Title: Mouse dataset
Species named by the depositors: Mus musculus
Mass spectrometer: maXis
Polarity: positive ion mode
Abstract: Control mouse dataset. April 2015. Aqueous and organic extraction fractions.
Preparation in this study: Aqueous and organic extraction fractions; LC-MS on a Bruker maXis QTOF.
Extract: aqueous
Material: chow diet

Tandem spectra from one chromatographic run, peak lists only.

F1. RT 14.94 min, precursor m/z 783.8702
m/e & INTENSITY \\
233.1750 & 10 \\
400.2861 & 7 \\
409.2607 & 11 \\
467.2973 & 9 \\
496.3212 & 10 \\
583.4028 & 8 \\
688.7023 & 7 \\
692.4680 & 7 \\
721.9782 & 7 \\
725.4987 & 11 \\
726.1464 & 8 \\
739.7465 & 7 \\
743.9720 & 7 \\
763.5162 & 8 \\
764.1904 & 23 \\
764.5195 & 39 \\
764.8574 & 28 \\
776.5329 & 7 \\
779.2029 & 7 \\
779.8602 & 15 \\
780.1960 & 17 \\
783.8718 & 100 \\

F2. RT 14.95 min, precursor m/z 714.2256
m/e & INTENSITY \\
117.0932 & 11 \\
245.1592 & 11 \\
366.2261 & 19 \\
406.8670 & 11 \\
417.2739 & 16 \\
424.2589 & 12 \\
454.8050 & 12 \\
508.9932 & 12 \\
563.3859 & 13 \\
575.7081 & 11 \\
673.6939 & 12 \\
677.4930 & 12 \\
677.7002 & 13 \\
698.8615 & 11 \\
699.4677 & 12 \\
699.7092 & 22 \\
700.4927 & 11 \\
710.4818 & 20 \\
711.2242 & 14 \\
711.4841 & 20 \\
711.8203 & 13 \\
714.2258 & 100 \\

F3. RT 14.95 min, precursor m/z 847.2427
m/e & INTENSITY \\
133.0940 & 8 \\
165.0989 & 8 \\
365.0996 & 12 \\
447.2899 & 8 \\
505.3321 & 8 \\
612.8972 & 9 \\
688.9478 & 10 \\
747.2217 & 8 \\
750.7294 & 9 \\
764.8561 & 8 \\
765.1924 & 8 \\
788.8759 & 8 \\
789.2012 & 12 \\
793.8713 & 13 \\
798.5489 & 18 \\
806.2780 & 8 \\
812.9034 & 9 \\
817.8533 & 8 \\
823.2463 & 9 \\
841.9788 & 8 \\
842.9130 & 9 \\
847.2445 & 100 \\

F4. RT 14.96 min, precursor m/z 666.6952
m/e & INTENSITY \\
197.1165 & 11 \\
359.2250 & 14 \\
410.2529 & 11 \\
410.9193 & 14 \\
439.2862 & 11 \\
439.7994 & 12 \\
482.3105 & 13 \\
526.3671 & 17 \\
583.8783 & 13 \\
589.2913 & 13 \\
637.4631 & 11 \\
652.1830 & 26 \\
662.6402 & 15 \\
662.9937 & 12 \\
663.1868 & 19 \\
663.4410 & 21 \\
663.6890 & 19 \\
663.9397 & 12 \\
664.0344 & 13 \\
664.1958 & 13 \\
666.6969 & 100 \\

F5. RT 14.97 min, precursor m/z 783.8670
m/e & INTENSITY \\
117.0931 & 9 \\
177.1192 & 10 \\
389.2517 & 10 \\
447.2834 & 8 \\
467.3048 & 14 \\
525.3494 & 8 \\
554.3707 & 8 \\
582.3884 & 7 \\
699.9589 & 7 \\
725.8312 & 7 \\
726.1400 & 9 \\
739.7432 & 8 \\
740.4905 & 7 \\
764.1840 & 31 \\
764.5206 & 28 \\
764.8596 & 25 \\
765.1889 & 14 \\
779.1689 & 9 \\
779.8652 & 14 \\
780.2093 & 12 \\
780.5349 & 16 \\
783.8684 & 100 \\

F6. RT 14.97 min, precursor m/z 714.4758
m/e & INTENSITY \\
115.0754 & 12 \\
158.0862 & 12 \\
195.1070 & 11 \\
350.2216 & 12 \\
409.2492 & 12 \\
503.3153 & 11 \\
517.3242 & 13 \\
523.3531 & 12 \\
525.3613 & 12 \\
534.0291 & 17 \\
589.9389 & 13 \\
596.0599 & 11 \\
623.4016 & 14 \\
663.1321 & 11 \\
693.3737 & 11 \\
696.1068 & 11 \\
698.0825 & 13 \\
699.7103 & 19 \\
710.9655 & 17 \\
711.2155 & 15 \\
711.4803 & 13 \\
714.4781 & 100 \\

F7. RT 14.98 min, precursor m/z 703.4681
m/e & INTENSITY \\
396.2545 & 10 \\
489.2917 & 10 \\
491.3365 & 10 \\
533.8589 & 10 \\
577.8969 & 9 \\
605.4060 & 10 \\
654.5717 & 11 \\
663.7062 & 12 \\
681.4091 & 10 \\
687.4437 & 11 \\
687.6107 & 11 \\
688.4633 & 10 \\
688.7122 & 17 \\
689.2078 & 10 \\
699.4523 & 11 \\
699.6973 & 11 \\
699.9592 & 38 \\
700.2238 & 14 \\
700.3401 & 10 \\
700.9529 & 12 \\
701.8076 & 11 \\
703.4683 & 100 \\

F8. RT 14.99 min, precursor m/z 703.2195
m/e & INTENSITY \\
203.0535 & 14 \\
279.1735 & 14 \\
395.2489 & 19 \\
410.7499 & 20 \\
446.2690 & 19 \\
450.2831 & 15 \\
459.2551 & 15 \\
475.3035 & 22 \\
547.3589 & 19 \\
662.9335 & 22 \\
666.3084 & 13 \\
666.9353 & 13 \\
671.1256 & 15 \\
688.4722 & 16 \\
688.6974 & 40 \\
688.9568 & 15 \\
689.4638 & 14 \\
695.4540 & 14 \\
699.9592 & 35 \\
700.2151 & 26 \\
700.4763 & 19 \\
703.2211 & 100 \\

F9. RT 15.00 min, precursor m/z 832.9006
m/e & INTENSITY \\
326.8732 & 12 \\
424.2615 & 17 \\
511.3496 & 12 \\
678.4357 & 12 \\
678.7053 & 12 \\
745.4923 & 13 \\
764.1973 & 14 \\
774.5428 & 12 \\
778.8148 & 18 \\
778.8602 & 20 \\
779.1967 & 15 \\
779.5255 & 18 \\
779.8756 & 12 \\
783.8796 & 13 \\
787.0330 & 13 \\
792.8615 & 12 \\
812.8834 & 16 \\
813.8985 & 13 \\
822.6921 & 12 \\
828.8458 & 12 \\
828.9349 & 13 \\
832.9064 & 100 \\

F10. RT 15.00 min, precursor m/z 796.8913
m/e & INTENSITY \\
175.1285 & 53 \\
243.1564 & 38 \\
373.2398 & 43 \\
380.2439 & 98 \\
387.9002 & 39 \\
430.2799 & 56 \\
431.2770 & 39 \\
461.3175 & 59 \\
467.8089 & 47 \\
489.3137 & 54 \\
489.8121 & 46 \\
555.9156 & 41 \\
663.4456 & 51 \\
744.8301 & 73 \\
745.1735 & 62 \\
745.5032 & 54 \\
792.8843 & 47 \\
793.5433 & 66 \\
793.8634 & 86 \\
794.2111 & 100 \\
794.5375 & 67 \\
794.7603 & 39 \\

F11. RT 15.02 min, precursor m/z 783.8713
m/e & INTENSITY \\
157.1079 & 5 \\
313.1901 & 4 \\
414.4124 & 6 \\
438.2909 & 10 \\
467.8117 & 4 \\
525.3411 & 6 \\
525.8607 & 6 \\
554.3694 & 4 \\
679.4523 & 4 \\
725.5037 & 5 \\
725.8331 & 4 \\
739.4792 & 4 \\
739.7452 & 4 \\
740.2490 & 4 \\
764.1890 & 13 \\
764.5164 & 10 \\
764.8514 & 5 \\
765.1699 & 8 \\
765.5212 & 5 \\
780.2142 & 8 \\
780.5385 & 4 \\
783.8718 & 100 \\

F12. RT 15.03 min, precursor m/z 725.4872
m/e & INTENSITY \\
365.1147 & 8 \\
391.9262 & 7 \\
438.2763 & 9 \\
438.7942 & 7 \\
446.8056 & 8 \\
447.2804 & 7 \\
467.2954 & 7 \\
496.3283 & 8 \\
545.3906 & 8 \\
562.3742 & 7 \\
605.4011 & 7 \\
612.9214 & 9 \\
677.6686 & 8 \\
679.4572 & 7 \\
685.4299 & 8 \\
699.9926 & 7 \\
703.7150 & 7 \\
710.5137 & 7 \\
721.9562 & 7 \\
722.2150 & 8 \\
722.4608 & 13 \\
725.4837 & 100 \\

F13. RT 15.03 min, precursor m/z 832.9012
m/e & INTENSITY \\
161.1209 & 7 \\
172.1027 & 9 \\
285.8401 & 5 \\
366.7173 & 6 \\
453.2889 & 8 \\
477.2932 & 7 \\
496.3120 & 7 \\
518.3500 & 9 \\
540.3510 & 7 \\
569.3884 & 6 \\
622.4429 & 5 \\
679.4623 & 5 \\
709.4761 & 5 \\
778.8519 & 7 \\
779.1968 & 9 \\
783.5201 & 7 \\
783.5861 & 7 \\
783.8844 & 7 \\
787.3026 & 7 \\
792.3346 & 6 \\
812.0121 & 6 \\
832.9011 & 100 \\

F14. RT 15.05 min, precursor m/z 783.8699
m/e & INTENSITY \\
175.1372 & 3 \\
371.2417 & 3 \\
380.2421 & 3 \\
389.2520 & 4 \\
438.2849 & 4 \\
447.2874 & 3 \\
467.3061 & 4 \\
496.3276 & 6 \\
505.3275 & 4 \\
554.8720 & 4 \\
603.3963 & 3 \\
621.4009 & 3 \\
737.5131 & 4 \\
739.7389 & 4 \\
739.9903 & 6 \\
744.5741 & 3 \\
764.1881 & 9 \\
764.8518 & 4 \\
764.8685 & 5 \\
764.9625 & 3 \\
765.1758 & 3 \\
783.8713 & 100 \\

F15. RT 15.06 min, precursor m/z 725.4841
m/e & INTENSITY \\
157.1218 & 9 \\
366.2182 & 13 \\
377.8995 & 10 \\
381.2302 & 9 \\
387.9041 & 10 \\
417.9365 & 12 \\
453.2916 & 11 \\
479.3190 & 11 \\
511.3322 & 9 \\
558.6874 & 9 \\
594.4091 & 9 \\
611.0554 & 9 \\
641.4238 & 10 \\
642.4373 & 10 \\
689.4384 & 11 \\
692.2161 & 16 \\
699.4030 & 10 \\
706.6905 & 10 \\
707.7278 & 10 \\
710.9649 & 12 \\
713.9679 & 17 \\
725.4868 & 100 \\

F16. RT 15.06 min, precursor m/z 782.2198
m/e & INTENSITY \\
350.2105 & 38 \\
409.2641 & 38 \\
409.7742 & 49 \\
438.2839 & 54 \\
467.3084 & 61 \\
496.8242 & 27 \\
505.3284 & 30 \\
554.3657 & 31 \\
554.8815 & 27 \\
583.3853 & 30 \\
725.8292 & 28 \\
737.5059 & 28 \\
738.5037 & 30 \\
739.7416 & 33 \\
739.9869 & 44 \\
740.2452 & 33 \\
764.1841 & 29 \\
778.8650 & 77 \\
779.1916 & 93 \\
779.5262 & 100 \\
779.8848 & 48 \\
780.0190 & 32 \\

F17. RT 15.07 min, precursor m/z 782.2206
m/e & INTENSITY \\
157.1199 & 42 \\
380.2485 & 57 \\
380.7407 & 61 \\
438.7900 & 66 \\
439.2990 & 41 \\
467.2997 & 49 \\
496.3319 & 54 \\
525.3458 & 70 \\
554.8745 & 46 \\
583.3864 & 78 \\
612.4132 & 41 \\
621.4172 & 60 \\
679.4606 & 42 \\
737.4905 & 71 \\
737.5117 & 47 \\
739.4896 & 47 \\
739.7437 & 67 \\
778.8509 & 67 \\
779.2001 & 100 \\
779.5241 & 89 \\
779.8701 & 91 \\
780.5300 & 45 \\

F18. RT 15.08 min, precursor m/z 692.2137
m/e & INTENSITY \\
158.0888 & 9 \\
170.1076 & 9 \\
229.1114 & 10 \\
366.7176 & 10 \\
377.9115 & 9 \\
417.2495 & 10 \\
512.6907 & 10 \\
525.3356 & 12 \\
527.1575 & 21 \\
577.3727 & 10 \\
585.0576 & 10 \\
655.7069 & 10 \\
666.6839 & 10 \\
674.2012 & 11 \\
677.4503 & 19 \\
678.1965 & 20 \\
688.7111 & 26 \\
689.2217 & 17 \\
689.4607 & 15 \\
689.7199 & 16 \\
690.0512 & 10 \\
692.2163 & 100 \\

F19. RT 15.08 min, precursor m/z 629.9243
m/e & INTENSITY \\
130.9832 & 12 \\
226.9513 & 18 \\
244.1538 & 12 \\
336.8032 & 16 \\
341.2078 & 11 \\
351.2133 & 12 \\
351.7245 & 12 \\
377.2347 & 12 \\
452.7997 & 12 \\
453.2868 & 12 \\
467.3001 & 11 \\
497.3283 & 12 \\
539.3316 & 11 \\
547.8555 & 11 \\
625.9638 & 12 \\
626.4469 & 11 \\
626.6711 & 21 \\
626.9248 & 12 \\
627.4286 & 13 \\
627.6479 & 11 \\
628.0967 & 11 \\
629.9277 & 100 \\

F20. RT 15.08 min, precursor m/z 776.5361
m/e & INTENSITY \\
175.1305 & 53 \\
186.1213 & 52 \\
215.1610 & 57 \\
313.1953 & 53 \\
351.2278 & 52 \\
389.2541 & 55 \\
409.2633 & 50 \\
409.7732 & 67 \\
429.2850 & 48 \\
438.2888 & 77 \\
467.3097 & 69 \\
496.3247 & 77 \\
496.8283 & 63 \\
525.8568 & 66 \\
563.3618 & 61 \\
739.7469 & 54 \\
761.5210 & 55 \\
772.7966 & 55 \\
774.1924 & 65 \\
774.5286 & 100 \\
774.8552 & 57 \\
776.5251 & 52 \\

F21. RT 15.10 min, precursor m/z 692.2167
m/e & INTENSITY \\
257.8335 & 15 \\
288.1870 & 14 \\
351.2245 & 24 \\
365.1105 & 14 \\
395.2491 & 14 \\
417.7538 & 14 \\
429.7780 & 16 \\
493.9944 & 13 \\
555.3389 & 13 \\
564.5220 & 15 \\
626.1630 & 13 \\
667.4652 & 16 \\
677.4420 & 26 \\
677.6976 & 15 \\
684.4575 & 18 \\
688.4781 & 14 \\
688.7011 & 25 \\
688.9653 & 44 \\
689.0419 & 14 \\
689.2130 & 39 \\
689.9604 & 15 \\
692.2097 & 100 \\

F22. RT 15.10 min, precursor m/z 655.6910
m/e & INTENSITY \\
159.1340 & 7 \\
316.8406 & 8 \\
355.9211 & 7 \\
366.2274 & 14 \\
374.2372 & 8 \\
381.8953 & 8 \\
389.2657 & 9 \\
405.2489 & 7 \\
421.9459 & 9 \\
433.2963 & 8 \\
447.2894 & 9 \\
518.3481 & 8 \\
620.3600 & 8 \\
620.4366 & 8 \\
641.3537 & 8 \\
648.3128 & 10 \\
648.8146 & 9 \\
648.9907 & 10 \\
651.6921 & 8 \\
652.1885 & 20 \\
652.4259 & 12 \\
655.6910 & 100 \\

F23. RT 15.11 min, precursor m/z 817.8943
m/e & INTENSITY \\
247.8246 & 10 \\
547.3636 & 9 \\
582.3985 & 9 \\
706.9662 & 9 \\
725.7210 & 9 \\
736.8400 & 10 \\
759.1834 & 9 \\
764.1844 & 52 \\
764.5059 & 30 \\
764.8640 & 13 \\
765.1063 & 9 \\
765.1795 & 10 \\
772.0196 & 9 \\
773.2453 & 9 \\
776.5184 & 15 \\
798.2087 & 16 \\
798.5256 & 17 \\
798.5407 & 17 \\
798.5563 & 12 \\
812.2892 & 10 \\
814.5460 & 18 \\
817.8919 & 100 \\

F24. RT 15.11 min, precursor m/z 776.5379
m/e & INTENSITY \\
313.1935 & 44 \\
380.2391 & 93 \\
437.2686 & 54 \\
438.2921 & 75 \\
439.2847 & 47 \\
467.3112 & 50 \\
467.8136 & 66 \\
496.3220 & 74 \\
496.8272 & 47 \\
525.3527 & 70 \\
526.3599 & 41 \\
545.3847 & 65 \\
554.3693 & 81 \\
583.8986 & 44 \\
612.4033 & 49 \\
772.7548 & 62 \\
773.0494 & 46 \\
773.2635 & 60 \\
773.5048 & 54 \\
774.1844 & 100 \\
774.5273 & 90 \\
774.8815 & 47 \\

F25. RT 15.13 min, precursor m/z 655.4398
m/e & INTENSITY \\
103.0803 & 11 \\
282.9471 & 9 \\
354.1809 & 9 \\
418.2541 & 9 \\
423.2795 & 9 \\
496.3300 & 9 \\
496.7912 & 9 \\
504.3340 & 14 \\
519.3090 & 10 \\
525.3358 & 10 \\
541.1401 & 10 \\
552.0418 & 10 \\
605.8862 & 12 \\
612.9185 & 9 \\
641.1519 & 11 \\
641.4467 & 13 \\
641.9786 & 9 \\
651.9326 & 18 \\
652.4285 & 9 \\
652.9067 & 9 \\
653.2170 & 9 \\
655.4424 & 100 \\

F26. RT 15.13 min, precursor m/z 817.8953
m/e & INTENSITY \\
431.9275 & 5 \\
438.3026 & 6 \\
467.2910 & 7 \\
489.3308 & 6 \\
634.9283 & 12 \\
662.4407 & 7 \\
760.1707 & 8 \\
764.1897 & 19 \\
764.5209 & 9 \\
764.8521 & 8 \\
765.1888 & 9 \\
769.4998 & 10 \\
773.5020 & 7 \\
776.4994 & 15 \\
777.0208 & 6 \\
779.7582 & 7 \\
780.0250 & 6 \\
798.2248 & 15 \\
798.5435 & 11 \\
798.8815 & 12 \\
814.2296 & 9 \\
817.8887 & 100 \\

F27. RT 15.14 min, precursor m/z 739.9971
m/e & INTENSITY \\
295.7088 & 17 \\
302.1606 & 16 \\
363.2082 & 21 \\
380.2401 & 26 \\
470.2861 & 17 \\
496.8162 & 22 \\
523.3488 & 19 \\
525.8536 & 17 \\
583.3983 & 17 \\
703.4777 & 31 \\
705.4322 & 16 \\
721.7159 & 17 \\
721.7587 & 16 \\
725.2535 & 17 \\
735.7866 & 17 \\
736.2251 & 22 \\
736.4764 & 21 \\
736.7299 & 26 \\
736.7695 & 18 \\
737.5238 & 24 \\
738.4930 & 28 \\
739.9977 & 100 \\

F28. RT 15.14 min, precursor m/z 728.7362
m/e & INTENSITY \\
117.9583 & 13 \\
132.9861 & 13 \\
324.8973 & 14 \\
352.7254 & 14 \\
459.9720 & 14 \\
538.3289 & 14 \\
620.4240 & 14 \\
666.4370 & 15 \\
688.4671 & 14 \\
688.5089 & 23 \\
689.1984 & 14 \\
698.8402 & 14 \\
713.9203 & 15 \\
715.2397 & 15 \\
725.1365 & 14 \\
725.2239 & 53 \\
725.4901 & 100 \\
725.8287 & 43 \\
725.9474 & 20 \\
726.1630 & 50 \\
726.4867 & 34 \\
728.7338 & 84 \\

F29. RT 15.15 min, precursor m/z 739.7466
m/e & INTENSITY \\
222.1459 & 17 \\
254.1523 & 15 \\
388.9003 & 15 \\
399.8399 & 16 \\
409.2673 & 32 \\
421.2738 & 16 \\
438.2739 & 15 \\
453.2864 & 17 \\
490.3156 & 16 \\
496.3297 & 19 \\
585.8564 & 18 \\
598.8911 & 19 \\
622.4105 & 21 \\
624.7589 & 17 \\
642.4322 & 22 \\
650.0820 & 16 \\
672.4201 & 15 \\
692.4568 & 27 \\
701.4729 & 21 \\
735.7367 & 16 \\
736.7463 & 25 \\
739.7453 & 100 \\

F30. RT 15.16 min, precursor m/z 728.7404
m/e & INTENSITY \\
177.1139 & 17 \\
197.1220 & 12 \\
210.7828 & 12 \\
439.2845 & 17 \\
533.3422 & 13 \\
563.8655 & 12 \\
595.3701 & 12 \\
601.3825 & 12 \\
685.4569 & 13 \\
688.4824 & 17 \\
689.2006 & 19 \\
714.2340 & 17 \\
714.4780 & 12 \\
725.2446 & 17 \\
725.4861 & 39 \\
725.7348 & 15 \\
725.8266 & 28 \\
725.9940 & 13 \\
726.1603 & 27 \\
726.2189 & 30 \\
726.4948 & 31 \\
728.7312 & 100 \\

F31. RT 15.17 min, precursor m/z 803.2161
m/e & INTENSITY \\
157.1189 & 17 \\
438.2635 & 12 \\
468.2854 & 12 \\
474.3170 & 12 \\
525.8488 & 13 \\
692.7135 & 14 \\
737.4682 & 15 \\
754.5343 & 14 \\
765.0286 & 12 \\
779.5189 & 13 \\
783.5382 & 29 \\
783.7754 & 16 \\
783.8640 & 73 \\
784.1958 & 24 \\
784.5343 & 17 \\
784.8837 & 12 \\
787.5129 & 18 \\
796.3170 & 12 \\
799.2133 & 25 \\
801.0416 & 12 \\
801.5374 & 20 \\
803.2133 & 100 \\

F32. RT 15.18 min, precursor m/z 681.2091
m/e & INTENSITY \\
123.0484 & 8 \\
185.1164 & 8 \\
239.1018 & 9 \\
276.1623 & 8 \\
281.1823 & 8 \\
330.1884 & 9 \\
357.8948 & 8 \\
402.2461 & 9 \\
439.2734 & 8 \\
518.8147 & 8 \\
555.8687 & 10 \\
620.9097 & 10 \\
658.4154 & 9 \\
666.9503 & 9 \\
667.2006 & 9 \\
671.4494 & 8 \\
677.6995 & 17 \\
677.9470 & 11 \\
678.2006 & 22 \\
678.4537 & 8 \\
679.4369 & 10 \\
681.2081 & 100 \\

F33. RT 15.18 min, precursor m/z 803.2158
m/e & INTENSITY \\
351.7206 & 10 \\
438.2858 & 12 \\
479.3105 & 10 \\
496.3284 & 11 \\
733.9468 & 10 \\
740.2361 & 13 \\
744.8422 & 18 \\
745.1662 & 15 \\
761.7570 & 15 \\
762.2405 & 9 \\
763.0154 & 10 \\
765.5298 & 12 \\
780.1916 & 9 \\
783.5308 & 39 \\
783.8655 & 29 \\
784.2008 & 38 \\
787.2620 & 10 \\
799.2383 & 17 \\
799.8868 & 15 \\
800.7875 & 13 \\
801.5151 & 15 \\
803.2161 & 100 \\

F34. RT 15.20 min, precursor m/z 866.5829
m/e & INTENSITY \\
476.2262 & 13 \\
489.8291 & 13 \\
591.8887 & 15 \\
598.9108 & 14 \\
641.4307 & 13 \\
649.4329 & 13 \\
656.9659 & 14 \\
657.0475 & 13 \\
685.9470 & 16 \\
691.9806 & 12 \\
700.9830 & 14 \\
728.9894 & 13 \\
754.7806 & 15 \\
764.8362 & 14 \\
784.2231 & 29 \\
799.2460 & 13 \\
808.8702 & 13 \\
813.2264 & 13 \\
817.8528 & 14 \\
824.0627 & 12 \\
825.1086 & 15 \\
866.5861 & 100 \\

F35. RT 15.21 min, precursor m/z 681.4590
m/e & INTENSITY \\
126.0224 & 15 \\
175.0305 & 21 \\
192.9421 & 14 \\
247.8340 & 15 \\
306.8737 & 14 \\
336.6901 & 14 \\
362.2154 & 14 \\
460.3058 & 14 \\
494.3415 & 14 \\
519.3547 & 15 \\
526.3366 & 15 \\
574.3816 & 13 \\
666.4303 & 33 \\
666.6801 & 15 \\
666.7175 & 13 \\
666.9603 & 15 \\
672.5035 & 16 \\
677.6849 & 25 \\
678.2062 & 21 \\
678.3909 & 20 \\
678.4465 & 25 \\
681.4639 & 100 \\

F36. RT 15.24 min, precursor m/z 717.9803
m/e & INTENSITY \\
194.1188 & 13 \\
380.8577 & 14 \\
417.2659 & 17 \\
429.2090 & 13 \\
445.3140 & 14 \\
456.9681 & 13 \\
468.8116 & 13 \\
493.9832 & 15 \\
534.3563 & 17 \\
621.9274 & 15 \\
678.2187 & 14 \\
699.5073 & 20 \\
702.9885 & 21 \\
703.2302 & 30 \\
706.6014 & 13 \\
708.2847 & 15 \\
714.2350 & 36 \\
714.4799 & 35 \\
714.7249 & 47 \\
714.9977 & 29 \\
716.4718 & 17 \\
717.9796 & 100 \\

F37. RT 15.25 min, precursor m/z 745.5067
m/e & INTENSITY \\
177.1300 & 30 \\
342.7316 & 30 \\
354.8819 & 29 \\
409.2714 & 29 \\
496.3303 & 43 \\
508.3336 & 30 \\
687.5697 & 34 \\
692.8139 & 29 \\
703.4484 & 31 \\
703.4830 & 65 \\
703.7273 & 33 \\
704.0643 & 30 \\
706.7252 & 46 \\
728.4981 & 34 \\
728.7327 & 76 \\
729.0035 & 39 \\
729.4921 & 48 \\
743.0009 & 50 \\
743.2545 & 60 \\
743.4187 & 30 \\
743.9872 & 46 \\
745.5090 & 100 \\

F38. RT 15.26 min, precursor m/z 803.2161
m/e & INTENSITY \\
314.2051 & 3 \\
380.2466 & 5 \\
389.2542 & 4 \\
438.2747 & 5 \\
467.8196 & 3 \\
503.3116 & 3 \\
525.3460 & 4 \\
583.3876 & 4 \\
612.4005 & 4 \\
728.9962 & 4 \\
738.5143 & 4 \\
745.1820 & 4 \\
765.5138 & 6 \\
779.1837 & 4 \\
779.5501 & 4 \\
783.5426 & 5 \\
783.8665 & 11 \\
784.1985 & 5 \\
795.5459 & 3 \\
796.5489 & 4 \\
799.5743 & 4 \\
803.2155 & 100 \\

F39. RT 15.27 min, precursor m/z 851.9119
m/e & INTENSITY \\
157.1020 & 16 \\
340.8807 & 12 \\
343.2365 & 12 \\
409.2552 & 12 \\
467.7907 & 13 \\
497.3195 & 12 \\
540.3721 & 12 \\
554.3826 & 13 \\
717.9945 & 13 \\
750.9695 & 14 \\
791.2657 & 12 \\
799.2241 & 12 \\
803.5284 & 13 \\
809.5251 & 14 \\
824.2518 & 12 \\
827.8669 & 12 \\
829.5455 & 12 \\
832.8793 & 13 \\
840.5646 & 14 \\
848.2563 & 12 \\
850.0542 & 12 \\
851.9177 & 100 \\

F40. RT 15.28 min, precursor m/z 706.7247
m/e & INTENSITY \\
365.1012 & 19 \\
382.9111 & 14 \\
438.2820 & 24 \\
455.9645 & 14 \\
533.8410 & 16 \\
570.0682 & 15 \\
576.0525 & 14 \\
587.7180 & 15 \\
625.0729 & 16 \\
666.6840 & 16 \\
666.9461 & 15 \\
667.1979 & 26 \\
691.9606 & 22 \\
692.1990 & 29 \\
692.4453 & 14 \\
692.9814 & 27 \\
703.2313 & 15 \\
703.3856 & 15 \\
703.4773 & 28 \\
703.7180 & 48 \\
703.9745 & 24 \\
706.7247 & 100 \\

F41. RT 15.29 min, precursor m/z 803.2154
m/e & INTENSITY \\
186.1271 & 4 \\
197.1081 & 3 \\
409.2635 & 3 \\
438.2888 & 4 \\
467.8135 & 4 \\
496.3307 & 5 \\
504.3286 & 4 \\
525.3447 & 3 \\
525.8472 & 3 \\
583.9073 & 3 \\
612.4279 & 3 \\
613.3946 & 3 \\
640.4263 & 3 \\
641.4293 & 4 \\
737.5132 & 5 \\
745.4760 & 3 \\
783.5316 & 7 \\
783.8645 & 9 \\
784.1997 & 4 \\
784.5301 & 4 \\
799.5511 & 4 \\
803.2190 & 100 \\

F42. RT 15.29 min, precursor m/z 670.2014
m/e & INTENSITY \\
158.9658 & 8 \\
351.7355 & 9 \\
371.2361 & 9 \\
408.2449 & 8 \\
409.7670 & 9 \\
432.9523 & 8 \\
446.2768 & 10 \\
459.9549 & 8 \\
482.3172 & 10 \\
571.3610 & 8 \\
641.4441 & 11 \\
655.4532 & 9 \\
655.7009 & 8 \\
656.1856 & 8 \\
662.9324 & 8 \\
666.4354 & 8 \\
666.7074 & 15 \\
666.9146 & 9 \\
666.9534 & 14 \\
667.1890 & 20 \\
667.4353 & 14 \\
670.2018 & 100 \\

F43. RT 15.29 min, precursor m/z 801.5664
m/e & INTENSITY \\
117.0917 & 29 \\
229.1627 & 20 \\
342.2193 & 20 \\
438.3025 & 28 \\
447.2951 & 32 \\
467.2952 & 40 \\
496.3313 & 48 \\
525.3462 & 22 \\
612.4050 & 22 \\
641.9131 & 20 \\
679.4717 & 23 \\
679.4836 & 26 \\
744.8458 & 26 \\
745.1848 & 25 \\
783.5353 & 21 \\
795.5359 & 33 \\
798.2111 & 57 \\
798.2815 & 55 \\
798.5490 & 100 \\
798.8831 & 61 \\
799.2202 & 46 \\
799.5455 & 28 \\

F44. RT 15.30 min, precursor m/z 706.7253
m/e & INTENSITY \\
235.1605 & 16 \\
410.2520 & 14 \\
431.2809 & 16 \\
489.8291 & 15 \\
569.3837 & 14 \\
577.3421 & 17 \\
635.4023 & 15 \\
663.1682 & 16 \\
666.6270 & 18 \\
666.6914 & 33 \\
666.9445 & 16 \\
670.1876 & 15 \\
688.9736 & 15 \\
691.8864 & 15 \\
691.9378 & 15 \\
692.2137 & 39 \\
692.4681 & 54 \\
703.2294 & 26 \\
703.4671 & 37 \\
703.7237 & 31 \\
704.2205 & 20 \\
706.7251 & 100 \\

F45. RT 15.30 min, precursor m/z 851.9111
m/e & INTENSITY \\
175.1304 & 11 \\
215.1586 & 10 \\
247.8244 & 10 \\
364.2405 & 10 \\
431.7646 & 9 \\
438.2869 & 9 \\
454.2956 & 14 \\
526.5543 & 9 \\
583.8881 & 9 \\
718.2300 & 11 \\
765.2469 & 10 \\
794.5043 & 9 \\
798.5413 & 19 \\
808.5488 & 9 \\
827.8984 & 12 \\
830.4566 & 10 \\
832.9016 & 9 \\
833.2272 & 10 \\
846.4135 & 10 \\
847.9109 & 10 \\
848.1746 & 11 \\
851.9153 & 100 \\

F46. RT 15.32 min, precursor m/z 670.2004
m/e & INTENSITY \\
309.1334 & 11 \\
365.1053 & 17 \\
380.2459 & 17 \\
387.7398 & 11 \\
424.1031 & 11 \\
435.9518 & 12 \\
483.9799 & 15 \\
655.6795 & 14 \\
657.4510 & 11 \\
665.9339 & 11 \\
666.4510 & 24 \\
666.6985 & 21 \\
666.9601 & 18 \\
667.2045 & 16 \\
667.3528 & 15 \\
667.4445 & 14 \\
667.6901 & 22 \\
667.7881 & 11 \\
667.9281 & 13 \\
668.2965 & 12 \\
668.4580 & 11 \\
670.1968 & 100 \\

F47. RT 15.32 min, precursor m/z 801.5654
m/e & INTENSITY \\
186.1242 & 72 \\
215.1427 & 33 \\
313.2000 & 33 \\
351.2215 & 36 \\
371.2437 & 38 \\
409.7652 & 37 \\
438.2884 & 75 \\
447.2942 & 39 \\
467.3094 & 63 \\
496.3240 & 56 \\
496.8238 & 34 \\
497.3346 & 39 \\
525.8373 & 36 \\
621.4133 & 36 \\
679.4650 & 37 \\
745.5179 & 45 \\
787.0038 & 39 \\
798.2227 & 61 \\
798.2955 & 36 \\
798.5485 & 100 \\
798.8789 & 83 \\
799.2150 & 88 \\

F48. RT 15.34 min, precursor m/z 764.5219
m/e & INTENSITY \\
157.1271 & 12 \\
194.1190 & 14 \\
248.1571 & 12 \\
373.8912 & 14 \\
380.2515 & 14 \\
397.2463 & 13 \\
409.2605 & 19 \\
420.7576 & 12 \\
446.2766 & 13 \\
510.2113 & 14 \\
681.2183 & 14 \\
728.1258 & 13 \\
729.7300 & 16 \\
744.2769 & 17 \\
747.3151 & 15 \\
761.2642 & 12 \\
761.5178 & 14 \\
761.7377 & 12 \\
762.0140 & 21 \\
762.2858 & 14 \\
762.7419 & 13 \\
764.5150 & 100 \\

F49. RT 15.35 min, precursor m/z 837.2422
m/e & INTENSITY \\
108.0883 & 10 \\
317.1918 & 10 \\
344.7354 & 11 \\
400.7526 & 11 \\
526.3526 & 11 \\
659.4128 & 11 \\
754.5220 & 11 \\
776.2843 & 10 \\
783.5416 & 27 \\
784.1971 & 17 \\
784.5364 & 10 \\
813.2393 & 10 \\
817.8807 & 16 \\
818.2301 & 13 \\
818.5424 & 14 \\
824.0470 & 11 \\
825.0757 & 13 \\
829.2709 & 11 \\
833.2275 & 10 \\
833.9200 & 12 \\
835.0641 & 11 \\
837.2431 & 100 \\

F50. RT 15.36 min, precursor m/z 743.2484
m/e & INTENSITY \\
243.8183 & 19 \\
365.1019 & 19 \\
368.2365 & 24 \\
396.2354 & 18 \\
476.3008 & 18 \\
495.3112 & 19 \\
538.3851 & 18 \\
554.3960 & 23 \\
562.3638 & 28 \\
644.7005 & 18 \\
703.2075 & 19 \\
703.2571 & 20 \\
714.2140 & 18 \\
719.8577 & 19 \\
728.4896 & 35 \\
728.9839 & 26 \\
739.7481 & 24 \\
739.9924 & 43 \\
740.2382 & 34 \\
740.4983 & 38 \\
741.4900 & 34 \\
743.2465 & 100 \\

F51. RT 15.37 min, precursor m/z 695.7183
m/e & INTENSITY \\
321.1773 & 18 \\
359.2254 & 19 \\
474.6599 & 17 \\
482.3263 & 18 \\
488.8169 & 19 \\
489.3274 & 18 \\
665.4564 & 21 \\
678.1978 & 18 \\
680.9547 & 22 \\
681.2080 & 29 \\
681.4542 & 32 \\
682.4960 & 17 \\
685.8557 & 17 \\
689.4404 & 22 \\
691.9632 & 43 \\
692.2059 & 81 \\
692.4630 & 47 \\
692.7149 & 44 \\
692.9577 & 54 \\
693.2100 & 25 \\
693.4651 & 22 \\
695.7199 & 100 \\

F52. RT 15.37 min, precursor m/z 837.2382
m/e & INTENSITY \\
377.2657 & 9 \\
460.2873 & 9 \\
475.3105 & 9 \\
525.3451 & 10 \\
707.2309 & 9 \\
718.2612 & 10 \\
776.7660 & 10 \\
783.5339 & 17 \\
783.8594 & 20 \\
784.1744 & 10 \\
784.2185 & 15 \\
784.5526 & 11 \\
785.2158 & 9 \\
791.0642 & 9 \\
791.4057 & 9 \\
802.7839 & 10 \\
817.5571 & 15 \\
817.8997 & 9 \\
819.1573 & 10 \\
833.5779 & 9 \\
835.0531 & 12 \\
837.2397 & 100 \\

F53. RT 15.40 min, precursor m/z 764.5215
m/e & INTENSITY \\
117.0933 & 15 \\
158.9637 & 18 \\
380.7528 & 16 \\
417.9207 & 14 \\
433.7440 & 14 \\
438.2858 & 19 \\
470.2994 & 15 \\
475.3106 & 13 \\
489.3715 & 13 \\
494.3238 & 13 \\
677.9335 & 13 \\
680.4595 & 14 \\
721.8073 & 14 \\
722.2030 & 18 \\
732.6539 & 13 \\
733.6940 & 13 \\
743.4946 & 15 \\
743.8419 & 13 \\
761.7471 & 13 \\
762.0109 & 16 \\
762.2652 & 18 \\
764.5226 & 100 \\

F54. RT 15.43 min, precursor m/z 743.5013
m/e & INTENSITY \\
441.2751 & 16 \\
449.9632 & 16 \\
476.7964 & 15 \\
490.7115 & 15 \\
494.0236 & 17 \\
604.9033 & 15 \\
650.9110 & 16 \\
668.2379 & 16 \\
681.4576 & 22 \\
687.4871 & 21 \\
693.9573 & 18 \\
703.2496 & 25 \\
706.9851 & 35 \\
728.9980 & 24 \\
732.2510 & 18 \\
735.7881 & 18 \\
739.1228 & 18 \\
739.9818 & 17 \\
740.1584 & 24 \\
740.2161 & 23 \\
740.5043 & 20 \\
743.5060 & 100 \\

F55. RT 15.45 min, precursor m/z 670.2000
m/e & INTENSITY \\
158.1692 & 8 \\
176.1331 & 12 \\
206.1342 & 7 \\
234.1916 & 7 \\
292.9677 & 7 \\
347.2344 & 7 \\
359.2163 & 7 \\
399.2324 & 10 \\
402.2762 & 7 \\
438.2813 & 10 \\
446.2811 & 10 \\
449.3640 & 7 \\
525.3490 & 11 \\
591.8976 & 8 \\
614.3132 & 7 \\
620.8864 & 7 \\
655.6921 & 9 \\
655.9468 & 7 \\
656.1821 & 12 \\
666.9590 & 11 \\
667.7891 & 7 \\
670.2016 & 100 \\

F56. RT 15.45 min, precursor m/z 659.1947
m/e & INTENSITY \\
138.1022 & 11 \\
186.1284 & 12 \\
187.0935 & 11 \\
215.1691 & 13 \\
357.1656 & 14 \\
386.7417 & 13 \\
406.9154 & 13 \\
438.2910 & 17 \\
453.2834 & 14 \\
482.3184 & 11 \\
505.3234 & 11 \\
554.8663 & 14 \\
555.8610 & 12 \\
569.8886 & 13 \\
619.4243 & 11 \\
627.4217 & 19 \\
641.4286 & 12 \\
645.4540 & 16 \\
655.3157 & 12 \\
656.1779 & 12 \\
656.6951 & 20 \\
659.1931 & 100 \\

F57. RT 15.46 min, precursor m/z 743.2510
m/e & INTENSITY \\
136.0912 & 14 \\
140.0644 & 16 \\
372.9761 & 13 \\
383.2312 & 14 \\
496.3343 & 18 \\
586.0507 & 13 \\
635.4112 & 18 \\
706.7401 & 25 \\
708.9672 & 17 \\
713.2892 & 15 \\
724.8218 & 15 \\
728.4858 & 21 \\
730.8838 & 16 \\
732.2457 & 13 \\
739.4876 & 14 \\
740.2475 & 20 \\
740.4989 & 28 \\
740.7013 & 13 \\
740.7439 & 13 \\
740.8087 & 20 \\
741.0070 & 17 \\
743.2478 & 100 \\

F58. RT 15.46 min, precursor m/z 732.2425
m/e & INTENSITY \\
117.0912 & 14 \\
226.9465 & 30 \\
401.9171 & 13 \\
410.4404 & 18 \\
456.2713 & 15 \\
510.8277 & 13 \\
534.3340 & 14 \\
584.0626 & 14 \\
595.4008 & 15 \\
657.4503 & 14 \\
659.4387 & 15 \\
683.5218 & 13 \\
692.4587 & 23 \\
703.7326 & 14 \\
714.1931 & 15 \\
714.9752 & 14 \\
717.7229 & 29 \\
718.2197 & 14 \\
728.7349 & 37 \\
728.9790 & 46 \\
729.2448 & 34 \\
732.2433 & 100 \\

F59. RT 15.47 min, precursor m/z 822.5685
m/e & INTENSITY \\
117.0894 & 12 \\
177.1167 & 9 \\
409.2638 & 10 \\
496.3202 & 15 \\
521.0250 & 13 \\
554.3676 & 10 \\
555.3821 & 10 \\
584.9517 & 9 \\
764.1785 & 20 \\
779.5363 & 10 \\
790.8962 & 9 \\
791.3053 & 10 \\
797.5538 & 9 \\
802.1355 & 11 \\
802.8772 & 31 \\
803.2275 & 30 \\
803.5735 & 35 \\
804.5328 & 10 \\
818.4169 & 11 \\
818.5653 & 13 \\
820.7800 & 10 \\
822.5670 & 100 \\

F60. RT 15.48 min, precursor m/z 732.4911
m/e & INTENSITY \\
117.0867 & 15 \\
274.9225 & 15 \\
411.2707 & 17 \\
432.7787 & 14 \\
439.9543 & 16 \\
489.3230 & 15 \\
522.6754 & 16 \\
523.0303 & 16 \\
536.9448 & 14 \\
557.3622 & 14 \\
628.4111 & 15 \\
670.9353 & 14 \\
691.9689 & 24 \\
714.2154 & 18 \\
715.0059 & 14 \\
717.4602 & 17 \\
717.9974 & 19 \\
728.4579 & 14 \\
728.9981 & 22 \\
729.2488 & 30 \\
729.5016 & 17 \\
732.4883 & 100 \\

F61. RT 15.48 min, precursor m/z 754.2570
m/e & INTENSITY \\
151.0816 & 15 \\
157.1020 & 15 \\
350.9188 & 15 \\
353.2116 & 14 \\
422.2731 & 15 \\
466.2982 & 15 \\
553.3568 & 16 \\
555.3624 & 15 \\
585.2165 & 17 \\
626.8605 & 15 \\
641.4244 & 15 \\
644.9171 & 16 \\
655.7222 & 22 \\
695.4887 & 15 \\
707.4744 & 15 \\
717.4717 & 15 \\
717.9625 & 16 \\
739.7440 & 16 \\
740.0255 & 18 \\
740.4911 & 15 \\
743.4890 & 15 \\
754.2601 & 100 \\

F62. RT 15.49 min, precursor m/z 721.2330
m/e & INTENSITY \\
233.8106 & 18 \\
438.2819 & 23 \\
467.3001 & 19 \\
468.3117 & 27 \\
603.3907 & 20 \\
641.4197 & 15 \\
703.2405 & 16 \\
704.4550 & 30 \\
705.0414 & 17 \\
706.4791 & 47 \\
706.7281 & 28 \\
706.9745 & 62 \\
717.4806 & 31 \\
717.6776 & 24 \\
717.7310 & 100 \\
717.9814 & 47 \\
718.2241 & 36 \\
718.4886 & 22 \\
718.7330 & 26 \\
718.9809 & 26 \\
719.2280 & 20 \\
721.2347 & 65 \\

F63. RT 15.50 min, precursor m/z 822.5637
m/e & INTENSITY \\
117.0923 & 10 \\
286.8504 & 6 \\
380.7460 & 7 \\
381.2573 & 8 \\
409.7742 & 11 \\
438.2950 & 10 \\
447.2923 & 8 \\
467.3087 & 10 \\
467.8271 & 7 \\
612.4162 & 6 \\
612.9177 & 7 \\
670.4655 & 8 \\
685.2015 & 7 \\
732.4860 & 7 \\
764.8379 & 9 \\
780.0133 & 6 \\
780.2301 & 7 \\
795.7722 & 7 \\
802.8822 & 16 \\
803.2141 & 29 \\
803.8909 & 8 \\
822.5654 & 100 \\
